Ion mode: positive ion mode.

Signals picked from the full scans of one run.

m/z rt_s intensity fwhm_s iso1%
572.470 1032 3.1e1 8 -
112.092 1032 2.6e1 4 -
766.670 1032 2.5e1 4 -
750.698 1032 2.4e1 5 -
438.365 1032 1.7e1 5 -
686.588 1033 5.0e1 7 -
512.480 1033 4.9e1 9 -
526.495 1033 4.6e1 7 -
102.096 1033 2.2e1 15 -
802.747 1033 2.0e1 3 -
517.398 1033 1.9e1 5 -
524.474 1033 4.7e1 7 -
859.531 1033 4.2e1 7 -
523.461 1033 3.9e1 7 -
537.885 1033 2.6e1 3 -
641.535 1034 4.4e1 6 -
684.589 1034 4.1e1 4 -
556.527 1034 4.0e1 7 -
520.446 1034 2.9e1 4 -
902.636 1034 1.7e1 3 -
365.866 1034 1.5e1 3 -
522.466 1034 4.1e1 10 -
859.546 1034 3.7e1 6 -
464.363 1034 2.7e1 6 -
103.964 1034 1.5e1 4 -
701.617 1035 3.2e1 7 -
570.428 1035 3.0e1 8 -
484.455 1035 1.6e1 4 -
391.266 1035 1.6e1 4 -
597.561 1035 4.4e1 4 -
561.471 1035 4.1e1 5 -
760.666 1035 4.1e1 8 -
657.549 1035 3.4e1 4 -
687.605 1035 3.2e1 5 -
668.576 1036 5.2e1 3 -
584.560 1036 4.1e1 10 -
589.494 1036 4.1e1 3 -
497.453 1036 1.4e1 5 -
129.988 1036 4.7e1 4 -
420.299 1036 4.2e1 3 -
569.541 1036 3.9e1 4 -
639.613 1036 3.8e1 12 -
746.642 1036 3.3e1 8 -
535.459 1036 3.1e1 3 -
509.432 1036 2.0e1 7 -
841.718 1036 1.7e1 5 -
700.612 1037 5.3e1 7 -
673.575 1037 4.3e1 8 -
643.545 1037 4.2e1 7 -
401.922 1037 3.5e1 4 -
724.609 1037 3.2e1 6 -
146.985 1037 2.7e1 11 -
783.679 1037 1.6e1 5 -
615.511 1037 4.4e1 6 -
695.445 1037 4.0e1 6 -
547.457 1037 2.7e1 3 -
186.150 1037 2.5e1 7 -
548.470 1038 4.6e1 5 -
273.157 1038 4.6e1 5 -
563.478 1038 4.3e1 13 -
575.373 1038 4.1e1 5 -
566.843 1038 3.1e1 10 -
565.502 1038 5.1e1 6 -
553.504 1038 4.8e1 9 -
462.831 1038 1.5e1 5 -
659.560 1039 5.1e1 5 -
722.645 1039 4.4e1 8 -
698.598 1039 3.9e1 5 -
400.292 1039 2.4e1 5 -
452.369 1039 1.4e1 4 -
383.268 1039 1.0e1 5 -
656.546 1039 4.2e1 6 -
551.490 1039 4.2e1 14 -
575.494 1039 3.6e1 7 -
549.480 1039 3.1e1 4 -
505.408 1039 2.1e1 4 -
509.447 1040 1.7e1 6 -
614.511 1040 4.8e1 2 -
413.238 1040 4.7e1 3 -
510.462 1040 4.3e1 11 -
512.481 1040 3.8e1 6 -
685.573 1040 3.2e1 10 -
702.806 1040 1.9e1 6 -
718.638 1041 4.9e1 4 -
615.506 1041 4.7e1 5 -
720.632 1041 4.5e1 6 -
641.521 1041 4.4e1 5 -
563.489 1041 4.4e1 19 -
589.490 1041 3.8e1 5 -
657.554 1041 4.4e1 4 -
643.538 1041 4.3e1 6 -
730.643 1041 4.0e1 5 -
560.474 1041 3.9e1 4 -
600.504 1041 3.8e1 6 -
530.813 1041 2.6e1 9 -
584.434 1041 1.7e1 4 -
753.603 1041 1.6e1 5 -
129.992 1042 5.0e1 8 -
629.523 1042 4.7e1 5 -
705.645 1042 4.3e1 5 -
669.549 1042 3.9e1 16 -
520.455 1042 3.3e1 6 -
498.872 1042 3.1e1 6 -
640.627 1042 2.8e1 5 -
754.612 1042 2.1e1 6 -
480.412 1042 1.7e1 4 -
534.454 1042 3.9e1 5 -
229.132 1042 3.4e1 4 -
102.134 1042 2.9e1 10 -
102.095 1042 2.2e1 10 -
727.607 1042 2.0e1 8 -
704.642 1043 5.0e1 5 -
575.482 1043 4.2e1 6 -
723.619 1043 2.4e1 4 -
492.430 1043 2.4e1 3 -
673.839 1043 1.8e1 4 -
816.536 1043 1.4e1 5 -
469.898 1043 5.3e1 7 -
640.514 1043 3.6e1 4 -
549.469 1043 3.5e1 4 -
671.563 1044 4.3e1 6 -
625.593 1044 3.2e1 4 -
605.853 1044 2.6e1 6 -
647.561 1044 5.3e1 3 -
656.556 1044 4.9e1 5 -
546.456 1044 3.9e1 15 -
471.295 1044 2.2e1 3 -
103.962 1044 1.7e1 10 -
682.587 1045 5.2e1 9 -
690.643 1045 4.3e1 3 -
684.147 1045 3.5e1 5 -
182.189 1045 3.5e1 3 -
539.493 1045 3.2e1 7 -
571.449 1045 3.2e1 5 -
689.120 1045 2.9e1 7 -
701.638 1045 1.7e1 4 -
642.544 1045 5.0e1 7 -
455.291 1045 4.2e1 11 -
512.485 1045 4.1e1 3 -
551.482 1045 4.0e1 8 -
625.488 1045 2.6e1 5 -
702.809 1045 2.3e1 9 -
522.461 1046 3.9e1 4 -
703.623 1046 3.2e1 4 -
686.146 1046 2.8e1 6 -
173.077 1046 1.3e1 4 -
537.475 1046 3.9e1 8 -
532.445 1046 3.1e1 10 -
433.315 1046 2.6e1 5 -
505.407 1046 2.2e1 4 -
530.404 1046 2.0e1 5 -
462.823 1046 1.8e1 5 -
507.426 1046 1.7e1 7 -
561.475 1047 3.7e1 6 -
520.441 1047 3.1e1 10 -
197.974 1047 1.9e1 6 -
720.628 1047 5.0e1 3 -
413.248 1047 4.7e1 8 -
560.480 1047 4.5e1 6 -
182.185 1047 2.6e1 3 -
695.671 1047 2.0e1 6 -
569.419 1047 1.6e1 4 -
665.622 1048 4.2e1 3 -
498.874 1048 3.7e1 7 -
802.721 1048 3.1e1 5 -
570.435 1048 2.4e1 6 -
1023.572 1048 1.4e1 4 -
718.643 1048 4.9e1 4 -
524.473 1048 4.8e1 8 -
362.914 1048 4.5e1 4 -
586.479 1048 3.7e1 9 -
599.487 1048 3.5e1 3 -
742.647 1048 3.0e1 8 -
326.863 1048 2.3e1 3 -
527.488 1048 2.0e1 6 -
728.617 1049 5.2e1 4 -
673.591 1049 3.8e1 4 -
544.457 1049 2.7e1 4 -
735.675 1049 2.5e1 4 -
541.505 1049 2.2e1 5 -
617.530 1049 4.8e1 6 -
547.460 1049 3.4e1 4 -
512.476 1049 2.9e1 4 -
503.394 1049 1.3e1 6 -
567.521 1050 4.9e1 8 -
549.465 1050 4.1e1 5 -
732.376 1050 3.7e1 3 -
760.663 1050 3.6e1 4 -
707.644 1050 3.6e1 5 -
523.460 1050 3.1e1 15 -
573.472 1050 3.0e1 4 -
535.463 1050 2.5e1 3 -
642.543 1050 5.1e1 5 -
629.516 1050 4.0e1 7 -
696.580 1050 3.9e1 4 -
740.627 1050 2.5e1 4 -
528.504 1050 2.4e1 4 -
677.600 1051 5.3e1 5 -
601.486 1051 5.0e1 4 -
413.258 1051 4.5e1 4 -
673.580 1051 4.4e1 10 -
643.535 1051 4.3e1 5 -
627.519 1051 4.3e1 6 -
597.561 1051 4.1e1 6 -
186.151 1051 2.1e1 3 -
542.524 1051 3.9e1 6 -
670.575 1051 3.9e1 5 -
728.643 1051 3.5e1 6 -
519.432 1051 2.0e1 9 -
197.969 1051 1.7e1 8 -
724.629 1052 3.9e1 5 -
520.448 1052 3.4e1 5 -
752.627 1052 2.7e1 3 -
498.469 1052 2.7e1 8 -
727.611 1052 2.4e1 4 -
754.663 1052 2.3e1 3 -
637.596 1052 5.3e1 6 -
524.485 1052 4.7e1 8 -
539.484 1052 3.6e1 8 -
741.808 1052 1.5e1 3 -
747.595 1052 1.4e1 4 -
574.483 1053 5.3e1 20 -
538.501 1053 4.7e1 6 -
512.491 1053 3.9e1 5 -
730.638 1053 3.4e1 5 -
469.901 1053 4.2e1 5 -
535.456 1053 3.0e1 2 -
102.095 1053 2.3e1 4 -
494.434 1053 2.3e1 8 -
599.476 1054 4.2e1 8 -
182.189 1054 3.5e1 5 -
558.444 1054 2.9e1 7 -
750.454 1054 2.2e1 4 -
619.545 1054 5.1e1 4 -
631.544 1054 4.9e1 10 -
526.489 1054 4.4e1 7 -
560.472 1054 4.4e1 10 -
736.645 1054 3.9e1 5 -
443.298 1054 3.8e1 11 -
534.455 1054 3.8e1 9 -
570.534 1054 3.5e1 5 -
112.092 1054 3.2e1 6 -
572.469 1054 2.8e1 4 -
569.430 1054 1.7e1 7 -
627.508 1055 3.4e1 3 -
693.543 1055 3.2e1 3 -
338.327 1055 3.1e1 5 -
598.784 1055 1.5e1 5 -
603.506 1055 4.9e1 5 -
672.571 1055 4.9e1 6 -
611.586 1055 3.4e1 5 -
229.131 1055 3.3e1 5 -
186.146 1055 3.1e1 8 -
484.459 1055 2.1e1 6 -
326.866 1056 3.3e1 4 -
441.273 1056 5.1e1 11 -
273.158 1056 4.3e1 12 -
722.364 1056 2.4e1 3 -
841.730 1056 2.3e1 5 -
143.156 1056 2.1e1 2 -
671.561 1057 3.4e1 7 -
304.963 1057 2.9e1 8 -
767.680 1057 1.2e1 4 -
522.470 1057 3.4e1 6 -
141.142 1057 3.4e1 4 -
762.692 1057 2.6e1 3 -
611.485 1057 2.6e1 5 -
197.973 1057 2.4e1 15 -
597.553 1058 3.8e1 4 -
601.492 1058 3.6e1 4 -
834.656 1058 2.1e1 4 -
541.517 1058 1.7e1 3 -
718.647 1058 4.0e1 5 -
589.491 1058 3.8e1 3 -
1074.645 1058 3.8e1 6 53
102.091 1058 1.9e1 4 -
786.746 1059 1.9e1 2 -
665.597 1059 4.1e1 4 -
551.482 1059 3.6e1 5 -
700.611 1059 3.4e1 3 -
768.650 1059 2.7e1 4 -
1006.659 1060 5.3e1 10 -
1142.635 1060 4.2e1 4 -
1178.662 1060 3.9e1 8 -
750.690 1060 3.1e1 8 -
521.432 1060 2.0e1 7 -
922.696 1060 1.8e1 6 -
455.281 1060 1.8e1 5 -
945.741 1060 5.3e1 8 -
938.681 1060 5.2e1 5 -
1222.628 1060 3.7e1 6 -
1382.605 1060 3.3e1 4 -
587.478 1060 3.1e1 6 -
520.441 1060 2.4e1 9 -
870.699 1061 4.9e1 7 -
945.762 1061 4.6e1 8 -
1013.730 1061 4.1e1 11 -
548.475 1061 3.7e1 5 -
1314.618 1061 3.5e1 7 -
1022.583 1061 5.1e1 4 -
603.506 1061 4.7e1 5 -
720.646 1061 4.6e1 4 -
666.766 1061 4.3e1 14 -
1045.666 1061 2.4e1 4 -
494.417 1061 2.2e1 6 -
657.551 1062 5.3e1 5 -
129.991 1062 4.6e1 16 -
1246.663 1062 4.0e1 3 -
535.463 1062 2.8e1 12 -
1081.719 1062 3.1e1 9 -
1385.568 1062 2.1e1 5 -
1489.605 1062 1.9e1 4 -
741.801 1063 5.3e1 7 -
579.518 1063 4.5e1 3 -
641.526 1063 3.3e1 4 -
1221.630 1063 4.4e1 11 -
656.547 1063 4.1e1 7 -
567.515 1063 3.8e1 9 -
622.385 1063 3.6e1 4 -
586.480 1063 3.6e1 4 -
1217.681 1063 3.0e1 4 -
1421.679 1063 2.7e1 3 -
663.588 1064 5.2e1 4 -
643.538 1064 4.8e1 6 -
698.589 1064 4.1e1 4 -
534.453 1064 3.8e1 5 -
560.469 1064 3.7e1 4 -
671.572 1064 3.7e1 6 -
875.635 1064 2.0e1 2 -
1214.622 1064 1.2e1 4 -
536.478 1064 4.6e1 8 -
628.531 1064 4.4e1 8 -
572.466 1064 3.3e1 5 -
242.917 1064 2.8e1 4 -
525.475 1064 2.3e1 3 -
642.541 1065 4.3e1 3 -
614.521 1065 3.8e1 3 -
697.583 1065 3.3e1 3 -
326.871 1065 2.8e1 3 -
523.457 1065 2.5e1 5 -
774.749 1065 2.5e1 4 -
916.784 1065 1.7e1 5 -
577.500 1065 4.8e1 10 -
651.606 1065 4.7e1 9 -
584.541 1065 4.5e1 4 -
413.249 1065 3.4e1 6 -
533.440 1065 2.8e1 10 -
771.780 1065 2.3e1 4 -
659.567 1066 5.3e1 11 -
589.497 1066 4.9e1 5 -
669.562 1066 4.6e1 4 -
629.519 1066 3.8e1 3 -
600.497 1066 3.8e1 5 -
565.511 1066 3.6e1 7 -
598.562 1066 3.3e1 9 -
510.465 1066 3.0e1 10 -
512.470 1066 2.8e1 5 -
703.642 1066 2.4e1 4 -
605.528 1067 5.3e1 4 -
870.706 1067 4.9e1 5 -
560.477 1067 4.4e1 4 -
561.467 1067 4.2e1 8 -
938.696 1067 3.9e1 3 -
902.642 1067 2.5e1 5 -
617.532 1067 5.3e1 9 -
562.493 1067 5.0e1 11 -
547.458 1067 3.3e1 5 -
229.133 1067 2.5e1 2 -
548.474 1068 4.6e1 4 -
524.473 1068 4.4e1 3 -
441.280 1068 3.9e1 6 -
639.511 1068 2.5e1 4 -
661.584 1068 4.1e1 3 -
100.116 1069 4.1e1 3 -
102.512 1069 4.0e1 3 -
312.884 1070 3.6e1 2 -
105.965 1070 3.4e1 3 -
360.796 1070 3.4e1 4 -
285.901 1070 2.9e1 4 -
101.011 1070 2.7e1 2 -
137.967 1070 5.2e1 4 -
183.966 1070 4.3e1 4 -
178.989 1070 3.2e1 2 -
224.985 1070 2.8e1 4 -
163.991 1070 2.0e1 5 -
158.003 1071 2.9e1 3 -
139.468 1071 2.2e1 4 -
491.693 1072 2.2e1 5 -
446.681 1072 2.9e1 6 -
458.705 1073 4.0e1 5 -
212.878 1073 3.2e1 5 -
311.810 1073 2.0e1 4 -
429.709 1073 3.5e1 4 -
280.909 1073 1.3e1 5 -
312.804 1074 4.0e1 3 -
342.792 1074 3.9e1 6 -
174.960 1074 2.8e1 2 -
201.972 1074 2.4e1 3 -
124.959 1075 2.1e1 4 -
117.963 1075 1.9e1 6 -
